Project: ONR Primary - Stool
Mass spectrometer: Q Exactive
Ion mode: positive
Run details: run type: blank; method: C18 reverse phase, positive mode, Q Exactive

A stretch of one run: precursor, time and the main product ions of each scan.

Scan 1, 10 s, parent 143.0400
[56.9652 3 | 60.9581 5 | 60.9869 3 | 70.0129 2 | 78.9970 4 | 79.0181 15 | 84.9598 100 | 88.0231 7 | 97.0076 26 | 102.0130 6 | 102.9703 20 | 118.9627 2 | 120.0236 98 | 120.9808 8]

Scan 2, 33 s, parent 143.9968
[56.9653 2 | 71.9522 2 | 78.9972 2 | 84.9598 100 | 97.0076 15 | 102.0131 2 | 102.9702 20 | 120.0236 33 | 120.9809 6 | 121.9662 3 | 122.0192 58 | 125.9860 2]

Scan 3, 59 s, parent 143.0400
[56.9652 2 | 60.9580 3 | 60.9870 2 | 78.9971 5 | 79.0180 5 | 84.9598 100 | 88.0233 4 | 97.0076 25 | 102.0131 6 | 102.9703 19 | 118.9632 2 | 120.0236 89 | 120.9805 6 | 143.0397 2]

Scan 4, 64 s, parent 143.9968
[56.9652 2 | 60.9581 2 | 78.9973 3 | 84.9598 100 | 97.0077 12 | 102.0129 2 | 102.9703 19 | 120.0236 32 | 120.9810 6 | 121.0268 2 | 121.9663 2 | 122.0192 54 | 143.9968 2]

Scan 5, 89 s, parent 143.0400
[56.9652 2 | 60.9580 4 | 60.9869 2 | 78.9972 5 | 79.0180 2 | 84.9598 100 | 97.0076 24 | 102.0131 6 | 102.9702 19 | 118.9631 2 | 120.0236 90 | 120.9806 6 | 143.0396 1]

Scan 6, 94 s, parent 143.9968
[56.9652 2 | 71.9521 2 | 78.9972 4 | 84.9598 100 | 97.0076 15 | 102.0128 3 | 102.9703 21 | 120.0236 35 | 120.9808 9 | 121.0273 2 | 121.9662 3 | 122.0192 61 | 143.9971 2]

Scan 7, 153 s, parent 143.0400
[56.9653 2 | 60.9582 7 | 60.9868 3 | 70.0128 3 | 78.9973 7 | 79.0181 15 | 84.9599 55 | 88.0233 7 | 97.0077 29 | 102.0131 7 | 102.9703 11 | 120.0237 100 | 120.9808 4 | 143.0396 2]

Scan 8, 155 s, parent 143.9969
[56.9653 2 | 60.9582 4 | 60.9870 3 | 62.9295 2 | 71.9524 1 | 78.9973 6 | 79.0181 6 | 84.9599 86 | 88.0236 2 | 97.0078 23 | 102.0133 3 | 102.9704 18 | 104.0089 3 | 120.0237 51 | 120.9809 6 | 121.0273 2 | 121.9663 9 | 122.0193 100]

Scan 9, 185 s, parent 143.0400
[60.9581 12 | 60.9869 3 | 78.9972 6 | 79.0181 8 | 84.9598 42 | 88.0232 5 | 97.0077 26 | 102.0131 7 | 102.9703 7 | 120.0237 100 | 120.9808 3 | 121.0270 2 | 143.0397 2]

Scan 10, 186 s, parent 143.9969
[56.9652 1 | 60.9581 6 | 62.9295 3 | 78.9973 5 | 79.0181 7 | 84.9599 62 | 88.0233 3 | 97.0076 22 | 102.0130 3 | 102.9702 13 | 104.0091 2 | 120.0237 50 | 120.9811 3 | 121.0272 2 | 121.9663 14 | 122.0193 100]

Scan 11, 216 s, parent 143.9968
[56.9653 2 | 60.9581 7 | 60.9868 2 | 62.9295 3 | 70.0129 3 | 78.9972 5 | 79.0180 18 | 84.9598 47 | 88.0231 9 | 97.0076 22 | 102.0131 3 | 102.9703 8 | 103.9556 2 | 104.0087 3 | 120.0236 42 | 120.9809 4 | 121.0271 2 | 121.9661 19 | 122.0192 100]

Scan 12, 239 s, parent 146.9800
[51.0544 2 | 64.9277 16 | 64.9553 10 | 71.0571 2 | 97.0076 13 | 102.9334 3 | 104.9079 3 | 105.9542 5 | 119.0858 5 | 122.0192 15 | 123.0230 4 | 123.9644 100 | 124.0149 66 | 128.9518 4 | 130.0285 18 | 142.0250 5]

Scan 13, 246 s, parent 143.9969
[56.9653 4 | 60.9581 8 | 62.9295 3 | 70.0129 6 | 78.9973 5 | 79.0180 33 | 84.9598 44 | 88.0232 18 | 97.0076 22 | 102.0130 3 | 102.9702 9 | 103.9555 1 | 104.0085 2 | 120.0237 40 | 120.9808 3 | 121.0272 1 | 121.9662 25 | 122.0192 100]

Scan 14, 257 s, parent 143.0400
[56.9652 4 | 60.9581 21 | 60.9869 1 | 70.0128 3 | 78.9972 7 | 79.0180 24 | 84.9598 39 | 88.0232 13 | 97.0076 26 | 102.0131 9 | 102.9702 7 | 120.0236 100 | 120.9807 1 | 143.0395 3]

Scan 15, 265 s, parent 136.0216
[91.0545 3 | 95.0607 3 | 107.0491 3 | 109.0761 18 | 136.0216 100]

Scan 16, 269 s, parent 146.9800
[50.0217 2 | 64.9276 19 | 64.9551 8 | 80.0284 2 | 97.0078 7 | 105.9538 4 | 119.0855 4 | 122.0191 12 | 123.0227 5 | 123.9645 100 | 124.0149 50 | 130.0287 11 | 142.0252 4]

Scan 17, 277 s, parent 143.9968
[56.9652 4 | 60.9581 8 | 60.9869 1 | 62.9295 8 | 70.0130 6 | 78.9972 4 | 79.0181 37 | 84.9598 40 | 88.0232 24 | 97.0077 20 | 102.0130 2 | 102.9704 8 | 103.9556 4 | 104.0087 2 | 120.0236 32 | 120.9809 2 | 121.9662 42 | 122.0192 100]

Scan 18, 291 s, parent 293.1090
[77.0105 4 | 91.0544 31 | 97.9042 5 | 293.1087 100]

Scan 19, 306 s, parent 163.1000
[80.9455 6 | 81.0701 3 | 82.0140 13 | 82.9879 3 | 100.0244 100 | 105.0333 4 | 107.0855 6 | 113.9632 3 | 116.9660 23 | 118.0351 35 | 121.0647 4 | 121.9576 5 | 122.0710 4 | 123.0402 4 | 123.0793 7 | 135.1161 3 | 139.9818 41 | 140.0300 34 | 140.9720 9 | 140.9826 4 | 163.0980 77]

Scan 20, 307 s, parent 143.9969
[56.9654 7 | 60.9581 8 | 62.9295 13 | 70.0129 10 | 78.9973 3 | 79.0181 57 | 81.0147 1 | 84.9599 33 | 88.0232 32 | 97.0077 15 | 102.9706 7 | 103.9558 6 | 120.0237 23 | 121.9662 77 | 122.0193 100]

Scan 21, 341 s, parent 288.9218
[54.9843 5 | 74.0083 6 | 90.9765 100 | 129.9514 7 | 220.9347 10 | 224.8956 8 | 226.2211 7 | 229.1929 7 | 242.9066 14]

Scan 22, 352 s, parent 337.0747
[59.8893 3 | 77.8742 3 | 217.0893 6 | 223.7710 3 | 232.9281 5 | 337.0735 100]

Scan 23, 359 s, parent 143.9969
[56.9653 9 | 60.9581 8 | 60.9868 2 | 62.9295 20 | 70.0129 15 | 78.9973 1 | 79.0181 95 | 81.0145 1 | 84.9598 26 | 88.0232 47 | 97.0077 9 | 97.0286 2 | 102.0129 1 | 102.9704 5 | 103.9557 10 | 104.0086 1 | 120.0237 14 | 120.9646 1 | 120.9810 1 | 121.9662 100 | 122.0192 72]

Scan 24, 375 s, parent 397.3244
[55.9116 2 | 90.9769 4 | 146.1500 4 | 170.1467 3 | 205.0460 4 | 243.8465 3 | 295.3679 4 | 303.1224 3 | 357.1508 4 | 379.3144 100 | 380.3187 14 | 397.3251 17]

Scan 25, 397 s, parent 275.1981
[58.0386 11 | 66.0452 11 | 88.0760 13 | 106.0057 10 | 130.9508 12 | 210.9508 27 | 215.9341 11 | 238.2000 12 | 242.9803 13 | 256.2619 16 | 275.1993 100]

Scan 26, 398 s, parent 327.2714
[77.0056 13 | 92.8896 6 | 95.0161 100 | 109.1010 6 | 110.0350 6 | 131.0518 7 | 222.8979 11 | 240.9093 25]

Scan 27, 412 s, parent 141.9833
[56.9428 1 | 56.9652 9 | 58.9611 5 | 59.0608 1 | 59.9307 5 | 60.9581 9 | 61.0075 1 | 70.0129 19 | 72.9375 7 | 74.0967 2 | 75.1001 1 | 79.0181 100 | 83.0858 1 | 88.0232 49 | 90.9476 2 | 97.0283 1 | 99.0916 1 | 100.9568 1 | 113.9640 5 | 118.9674 31 | 120.0236 5 | 131.9737 1]

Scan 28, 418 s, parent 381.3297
[80.0693 4 | 80.9480 4 | 129.0476 21 | 145.0424 18 | 240.0911 4 | 357.1213 4 | 363.3170 7 | 381.3297 100]

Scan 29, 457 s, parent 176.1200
[81.9375 5 | 86.9024 5 | 99.0699 5 | 99.9831 6 | 105.0707 6 | 129.1217 5 | 134.0713 10 | 135.0441 10 | 135.0547 8 | 135.0661 6 | 135.0910 7 | 148.0865 9 | 149.0820 6 | 153.9371 8 | 176.1185 100]

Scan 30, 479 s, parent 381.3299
[57.0703 2 | 85.0095 2 | 129.0480 18 | 145.0430 32 | 353.8138 3 | 363.3225 5 | 381.3296 100]

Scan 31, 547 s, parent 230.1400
[135.8643 4 | 148.0874 19 | 149.0826 6 | 180.7943 5 | 230.1420 100]

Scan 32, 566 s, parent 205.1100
[72.9374 9 | 90.9475 4 | 113.9637 100 | 131.9742 43 | 154.9902 12 | 163.0980 5 | 164.0816 1 | 205.1086 7]

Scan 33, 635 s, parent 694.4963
[57.0701 6 | 167.0270 7 | 198.1268 7 | 383.1415 27 | 439.2029 44 | 495.2668 100 | 511.6624 7 | 551.3229 44 | 607.3906 33 | 608.4034 7]

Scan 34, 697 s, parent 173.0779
[59.0496 6 | 173.0799 100]

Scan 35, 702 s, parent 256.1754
[56.9846 16 | 86.0577 20 | 90.1114 16 | 96.0557 20 | 127.0608 17 | 174.0778 30 | 187.0960 25 | 214.1096 27 | 215.0929 100 | 215.1278 21 | 239.1184 24]

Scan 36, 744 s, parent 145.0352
[62.9294 4 | 78.9972 2 | 84.9598 32 | 85.9631 2 | 97.0077 8 | 102.9480 2 | 102.9703 5 | 103.9553 2 | 104.0087 2 | 120.0234 2 | 120.9807 2 | 121.9662 25 | 122.0192 100 | 126.9556 2 | 145.0348 3]
